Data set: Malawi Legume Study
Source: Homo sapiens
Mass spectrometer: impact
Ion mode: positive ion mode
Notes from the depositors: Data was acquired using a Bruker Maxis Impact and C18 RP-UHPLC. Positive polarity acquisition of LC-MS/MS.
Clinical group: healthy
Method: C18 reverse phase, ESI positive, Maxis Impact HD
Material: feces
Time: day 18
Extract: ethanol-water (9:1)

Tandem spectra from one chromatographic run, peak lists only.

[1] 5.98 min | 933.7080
| Ion m/z | Height % |
| --- | --- |
| 243.0927 | 5 |
| 261.1038 | 6 |
| 319.1949 | 9 |
| 337.2063 | 43 |
| 338.2095 | 9 |
| 343.2226 | 7 |
| 355.2161 | 89 |
| 356.2189 | 18 |
| 373.2276 | 9 |
| 635.4562 | 100 |
| 636.4600 | 41 |
| 637.4623 | 7 |

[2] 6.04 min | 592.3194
| Ion m/z | Height % |
| --- | --- |
| 144.0498 | 4 |
| 179.9112 | 4 |
| 180.1051 | 19 |
| 181.1109 | 5 |
| 198.1161 | 5 |
| 225.1044 | 4 |
| 228.9203 | 4 |
| 262.0740 | 4 |
| 271.1848 | 5 |
| 297.1175 | 5 |
| 299.1415 | 24 |
| 300.1454 | 16 |
| 301.1153 | 4 |
| 301.1552 | 100 |
| 302.1547 | 8 |
| 303.1732 | 52 |
| 304.1748 | 16 |
| 337.2200 | 4 |
| 355.2268 | 4 |
| 464.2147 | 7 |
| 466.2371 | 12 |
| 589.3043 | 7 |

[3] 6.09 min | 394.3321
| Ion m/z | Height % |
| --- | --- |
| 83.0911 | 12 |
| 85.0333 | 15 |
| 86.1007 | 72 |
| 109.1057 | 21 |
| 115.0271 | 13 |
| 123.1221 | 11 |
| 132.1050 | 100 |
| 135.1250 | 13 |
| 136.0794 | 30 |
| 149.1372 | 11 |
| 175.1508 | 13 |
| 182.0827 | 56 |
| 184.0813 | 15 |
| 205.8542 | 12 |
| 253.1380 | 12 |
| 332.1599 | 16 |
| 334.2159 | 13 |
| 348.3293 | 14 |
| 353.1804 | 12 |
| 362.7577 | 22 |
| 392.2825 | 31 |
| 394.3379 | 64 |

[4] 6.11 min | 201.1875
| Ion m/z | Height % |
| --- | --- |
| 75.0496 | 7 |
| 80.0567 | 7 |
| 83.0553 | 5 |
| 83.0891 | 18 |
| 89.0633 | 23 |
| 92.0657 | 6 |
| 95.0890 | 6 |
| 96.0975 | 8 |
| 97.0680 | 6 |
| 97.0969 | 8 |
| 103.0807 | 20 |
| 114.9718 | 5 |
| 116.0794 | 7 |
| 117.0901 | 11 |
| 128.9562 | 5 |
| 131.1146 | 7 |
| 138.9688 | 8 |
| 139.1157 | 5 |
| 152.0244 | 8 |
| 177.1111 | 6 |
| 177.1476 | 5 |
| 201.1882 | 100 |

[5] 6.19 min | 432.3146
| Ion m/z | Height % |
| --- | --- |
| 79.0636 | 8 |
| 83.0902 | 8 |
| 104.0565 | 55 |
| 107.0904 | 10 |
| 133.0092 | 7 |
| 150.0605 | 100 |
| 151.0641 | 7 |
| 164.1532 | 7 |
| 215.1253 | 7 |
| 227.0262 | 7 |
| 243.1339 | 9 |
| 282.2116 | 8 |
| 291.0911 | 9 |
| 360.0806 | 7 |
| 366.3099 | 8 |
| 379.1318 | 8 |
| 386.0561 | 8 |
| 397.3045 | 9 |
| 411.2496 | 7 |
| 414.3011 | 70 |
| 415.3132 | 37 |
| 416.2917 | 9 |

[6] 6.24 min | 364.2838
| Ion m/z | Height % |
| --- | --- |
| 104.1100 | 6 |
| 105.0370 | 5 |
| 136.9391 | 5 |
| 143.0407 | 6 |
| 148.9460 | 5 |
| 158.0856 | 6 |
| 176.0460 | 7 |
| 209.9651 | 4 |
| 213.1705 | 5 |
| 244.1329 | 4 |
| 246.9638 | 6 |
| 268.3003 | 4 |
| 293.0328 | 4 |
| 300.9187 | 4 |
| 314.0388 | 7 |
| 321.9984 | 4 |
| 330.1622 | 5 |
| 334.3335 | 7 |
| 348.2988 | 4 |
| 358.8851 | 5 |
| 362.3489 | 42 |
| 364.2833 | 100 |

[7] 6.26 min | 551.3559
| Ion m/z | Height % |
| --- | --- |
| 131.0922 | 2 |
| 138.0924 | 2 |
| 140.0790 | 2 |
| 176.0968 | 2 |
| 186.0903 | 2 |
| 199.0941 | 3 |
| 292.0461 | 2 |
| 331.1533 | 3 |
| 370.2216 | 2 |
| 378.2186 | 2 |
| 392.4436 | 2 |
| 408.0572 | 2 |
| 431.6831 | 2 |
| 465.2389 | 3 |
| 465.2786 | 2 |
| 474.9189 | 2 |
| 479.2459 | 2 |
| 484.2076 | 2 |
| 489.1310 | 3 |
| 533.1999 | 3 |
| 549.3065 | 2 |
| 551.3544 | 100 |

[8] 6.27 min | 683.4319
| Ion m/z | Height % |
| --- | --- |
| 196.2109 | 5 |
| 198.9816 | 4 |
| 201.1217 | 3 |
| 253.1386 | 4 |
| 267.2719 | 5 |
| 313.2110 | 4 |
| 339.2122 | 5 |
| 347.1752 | 4 |
| 360.2494 | 5 |
| 388.6534 | 3 |
| 445.3011 | 4 |
| 455.1844 | 4 |
| 468.0774 | 4 |
| 539.2422 | 4 |
| 540.5014 | 6 |
| 551.3214 | 4 |
| 573.3086 | 4 |
| 580.1483 | 4 |
| 622.0573 | 4 |
| 635.2933 | 6 |
| 646.2361 | 3 |
| 683.4327 | 100 |

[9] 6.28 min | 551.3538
| Ion m/z | Height % |
| --- | --- |
| 134.0894 | 2 |
| 186.0900 | 2 |
| 199.1022 | 3 |
| 283.2674 | 2 |
| 297.9919 | 2 |
| 326.2128 | 1 |
| 339.1003 | 2 |
| 354.0103 | 1 |
| 355.1812 | 2 |
| 369.3501 | 2 |
| 401.7549 | 1 |
| 460.0361 | 1 |
| 466.2503 | 2 |
| 481.0924 | 1 |
| 499.3465 | 2 |
| 528.2349 | 1 |
| 531.2880 | 2 |
| 534.2888 | 1 |
| 538.7552 | 1 |
| 548.4128 | 2 |
| 549.3817 | 2 |
| 551.3557 | 100 |

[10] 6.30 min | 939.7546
| Ion m/z | Height % |
| --- | --- |
| 321.2119 | 12 |
| 339.2220 | 48 |
| 340.2247 | 10 |
| 345.2388 | 13 |
| 357.2322 | 48 |
| 358.2350 | 10 |
| 375.2428 | 23 |
| 376.2467 | 5 |
| 639.4875 | 100 |
| 640.4901 | 38 |
| 641.4931 | 9 |

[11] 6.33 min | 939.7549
| Ion m/z | Height % |
| --- | --- |
| 321.2113 | 10 |
| 339.2217 | 38 |
| 340.2244 | 8 |
| 345.2383 | 3 |
| 357.2323 | 42 |
| 358.2352 | 8 |
| 375.2428 | 20 |
| 376.2468 | 4 |
| 639.4875 | 100 |
| 640.4908 | 37 |
| 641.4930 | 9 |

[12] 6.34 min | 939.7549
| Ion m/z | Height % |
| --- | --- |
| 321.2118 | 10 |
| 339.2219 | 43 |
| 340.2253 | 9 |
| 345.2388 | 7 |
| 357.2323 | 45 |
| 358.2361 | 9 |
| 375.2428 | 20 |
| 376.2470 | 5 |
| 639.4878 | 100 |
| 640.4911 | 39 |
| 641.4921 | 8 |
